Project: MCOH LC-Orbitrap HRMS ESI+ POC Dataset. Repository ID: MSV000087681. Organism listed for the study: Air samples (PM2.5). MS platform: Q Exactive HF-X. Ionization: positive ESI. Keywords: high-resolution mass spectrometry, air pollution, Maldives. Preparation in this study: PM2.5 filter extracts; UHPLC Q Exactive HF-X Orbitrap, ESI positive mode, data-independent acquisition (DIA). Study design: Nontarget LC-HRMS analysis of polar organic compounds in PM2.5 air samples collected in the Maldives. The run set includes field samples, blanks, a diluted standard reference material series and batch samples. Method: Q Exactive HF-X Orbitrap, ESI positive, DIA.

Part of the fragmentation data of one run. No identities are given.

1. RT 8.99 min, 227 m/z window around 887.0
868.5117 | 0.07; 824.4869 | 0.08; 786.4979 | 0.08; 785.4946 | 0.27; 784.4914 | 0.74; 779.6200 | 0.14; 778.6176 | 0.31; 767.4652 | 0.16; 614.4208 | 0.13; 613.4181 | 0.33;
569.4759 | 0.07; 453.3439 | 0.18; 435.3334 | 0.06; 343.3072 | 0.10; 337.2126 | 0.08; 336.2287 | 0.12; 326.2807 | 0.12; 228.1599 | 0.16; 227.1757 | 0.12; 226.1918 | 0.09;
211.1529 | 0.13; 210.1492 | 1.00; 209.1653 | 0.50; 183.1941 | 0.09; 182.1907 | 0.73; 182.1544 | 0.16; 164.9209 | 0.14; 133.0862 | 0.16; 128.0708 | 0.11; 112.8959 | 0.07;
111.0443 | 0.11; 100.1157 | 0.60; 99.0477 | 0.07; 89.0659 | 0.71; 87.0502 | 0.24; 83.0932 | 0.07

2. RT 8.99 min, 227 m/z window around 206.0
182.1906 | 0.06; 167.0705 | 0.07; 139.0755 | 0.10; 123.0807 | 0.05; 121.0650 | 0.07; 115.0755 | 0.05; 115.0544 | 0.06; 111.0442 | 0.11; 109.0650 | 0.06; 107.0869 | 0.06;
105.0713 | 0.07; 105.0461 | 0.06; 101.1179 | 0.06; 101.0622 | 0.04; 100.1156 | 1.00; 98.9788 | 0.05; 97.0682 | 0.05; 95.0900 | 0.06; 95.0536 | 0.19; 93.0742 | 0.09;
91.0595 | 0.21; 83.0931 | 0.15; 83.0568 | 0.09; 81.0774 | 0.09; 79.0591 | 0.13; 77.0410 | 0.07; 73.0649 | 0.05; 67.0544 | 0.11; 65.0388 | 0.15; 59.0607 | 0.06;
59.0495 | 0.09; 55.0546 | 0.37; 55.0182 | 0.08; 53.0390 | 0.10; 53.0026 | 0.05; 51.0234 | 0.06

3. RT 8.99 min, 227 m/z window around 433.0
210.1490 | 0.10; 182.1542 | 0.20; 111.0442 | 0.15; 110.0602 | 0.04; 101.1179 | 0.06; 100.1156 | 1.00; 100.0792 | 0.12; 98.0999 | 0.06; 83.0931 | 0.32; 83.0568 | 0.10;
82.0727 | 0.14; 57.0702 | 0.04; 55.0546 | 0.98

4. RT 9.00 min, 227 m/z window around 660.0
636.4026 | 0.09; 635.3995 | 0.26; 615.4233 | 0.08; 614.4208 | 0.36; 613.4172 | 1.00; 595.4072 | 0.06; 210.1491 | 0.13; 183.1576 | 0.07; 182.1542 | 0.57; 128.0707 | 0.09;
112.0758 | 0.05; 111.0442 | 0.19; 100.1156 | 0.45; 100.0792 | 0.10; 83.0931 | 0.12; 55.0546 | 0.12

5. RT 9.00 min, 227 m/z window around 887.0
868.5121 | 0.09; 824.4886 | 0.07; 786.4984 | 0.10; 785.4947 | 0.31; 784.4913 | 0.82; 779.6207 | 0.19; 778.6179 | 0.36; 768.4689 | 0.07; 767.4650 | 0.19; 614.4212 | 0.11;
613.4180 | 0.32; 453.3437 | 0.19; 343.3072 | 0.09; 337.2128 | 0.08; 336.2285 | 0.12; 326.2805 | 0.13; 228.1599 | 0.14; 227.1757 | 0.10; 226.1918 | 0.09; 211.1528 | 0.12;
210.1493 | 1.00; 209.1653 | 0.50; 183.1941 | 0.10; 182.1907 | 0.81; 182.1544 | 0.19; 164.9209 | 0.16; 133.0862 | 0.19; 128.0708 | 0.12; 112.8959 | 0.08; 111.0443 | 0.12;
100.1157 | 0.62; 99.0476 | 0.09; 89.0659 | 0.83; 87.0502 | 0.30; 83.0932 | 0.08; 73.0285 | 0.07

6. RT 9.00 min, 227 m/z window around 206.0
182.1906 | 0.06; 167.0704 | 0.05; 139.0755 | 0.09; 123.0806 | 0.04; 121.0649 | 0.07; 115.0754 | 0.05; 115.0543 | 0.05; 111.0441 | 0.10; 109.0649 | 0.05; 107.0868 | 0.06;
105.0712 | 0.07; 105.0460 | 0.05; 103.0567 | 0.05; 101.1178 | 0.06; 101.0621 | 0.05; 100.1155 | 1.00; 98.9788 | 0.05; 95.0899 | 0.06; 95.0535 | 0.18; 93.0742 | 0.09;
91.0595 | 0.20; 83.0931 | 0.14; 83.0567 | 0.09; 81.0773 | 0.08; 79.0591 | 0.12; 77.0410 | 0.07; 73.0649 | 0.05; 67.0544 | 0.09; 65.0388 | 0.14; 59.0607 | 0.06;
59.0495 | 0.08; 55.0546 | 0.37; 55.0182 | 0.08; 53.0390 | 0.10; 53.0026 | 0.04; 51.0233 | 0.07

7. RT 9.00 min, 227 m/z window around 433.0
210.1490 | 0.09; 182.1542 | 0.18; 111.0442 | 0.16; 110.0602 | 0.05; 101.1179 | 0.07; 100.1156 | 1.00; 100.0792 | 0.12; 98.0999 | 0.07; 83.0931 | 0.32; 83.0567 | 0.11;
82.0727 | 0.15; 57.0702 | 0.06; 56.0580 | 0.05; 55.0546 | 1.00

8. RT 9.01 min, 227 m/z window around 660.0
636.4026 | 0.10; 635.3995 | 0.29; 615.4233 | 0.08; 614.4207 | 0.35; 613.4172 | 1.00; 595.4072 | 0.06; 210.1491 | 0.14; 183.1576 | 0.07; 182.1904 | 0.04; 182.1542 | 0.58;
140.0708 | 0.04; 128.0707 | 0.10; 112.0758 | 0.05; 111.0442 | 0.19; 100.1156 | 0.46; 100.0792 | 0.11; 83.0931 | 0.12; 55.0546 | 0.11

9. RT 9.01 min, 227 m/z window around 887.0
868.5135 | 0.10; 786.4969 | 0.10; 785.4946 | 0.30; 784.4917 | 0.80; 779.6202 | 0.19; 778.6183 | 0.38; 767.4646 | 0.16; 614.4213 | 0.09; 613.4182 | 0.27; 453.3438 | 0.20;
343.3073 | 0.09; 336.2285 | 0.10; 326.2808 | 0.11; 228.1599 | 0.16; 227.1758 | 0.12; 226.1918 | 0.09; 211.1529 | 0.12; 210.1493 | 1.00; 209.1653 | 0.53; 183.1940 | 0.07;
182.1907 | 0.67; 182.1545 | 0.20; 180.8951 | 0.07; 164.9209 | 0.18; 140.0710 | 0.08; 139.0867 | 0.07; 133.0862 | 0.20; 128.0709 | 0.11; 112.8960 | 0.09; 111.0443 | 0.14;
100.1157 | 0.60; 99.0476 | 0.09; 89.0659 | 0.86; 87.0502 | 0.31; 83.0932 | 0.09; 73.0286 | 0.07

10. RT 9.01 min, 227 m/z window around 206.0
182.1906 | 0.06; 167.0704 | 0.05; 139.0755 | 0.08; 121.0649 | 0.08; 115.0755 | 0.05; 115.0544 | 0.05; 111.0442 | 0.11; 109.0649 | 0.04; 107.0869 | 0.06; 105.0712 | 0.06;
105.0461 | 0.06; 103.0567 | 0.05; 101.1178 | 0.07; 101.0621 | 0.06; 100.1156 | 1.00; 98.9789 | 0.04; 97.0682 | 0.05; 95.0899 | 0.05; 95.0535 | 0.19; 93.0742 | 0.10;
91.0595 | 0.20; 83.0931 | 0.14; 83.0567 | 0.09; 81.0773 | 0.09; 79.0591 | 0.11; 77.0410 | 0.08; 73.0649 | 0.05; 71.0492 | 0.04; 67.0544 | 0.10; 65.0388 | 0.13;
59.0607 | 0.06; 59.0494 | 0.07; 55.0546 | 0.32; 55.0182 | 0.08; 53.0390 | 0.10; 51.0233 | 0.07

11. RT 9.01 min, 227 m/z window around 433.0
210.1490 | 0.08; 182.1542 | 0.20; 111.0442 | 0.15; 110.0602 | 0.04; 101.1179 | 0.05; 100.1156 | 1.00; 100.0792 | 0.12; 98.0999 | 0.06; 83.0931 | 0.32; 83.0567 | 0.11;
82.0727 | 0.14; 57.0702 | 0.05; 55.0546 | 0.99

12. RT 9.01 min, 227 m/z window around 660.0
636.4026 | 0.11; 635.3996 | 0.29; 615.4235 | 0.08; 614.4208 | 0.35; 613.4173 | 1.00; 595.4071 | 0.06; 210.1491 | 0.15; 183.1577 | 0.08; 182.1904 | 0.06; 182.1542 | 0.67;
140.0708 | 0.05; 128.0708 | 0.11; 112.0758 | 0.06; 111.0442 | 0.22; 100.1156 | 0.53; 100.0792 | 0.11; 83.0931 | 0.14; 55.0546 | 0.15
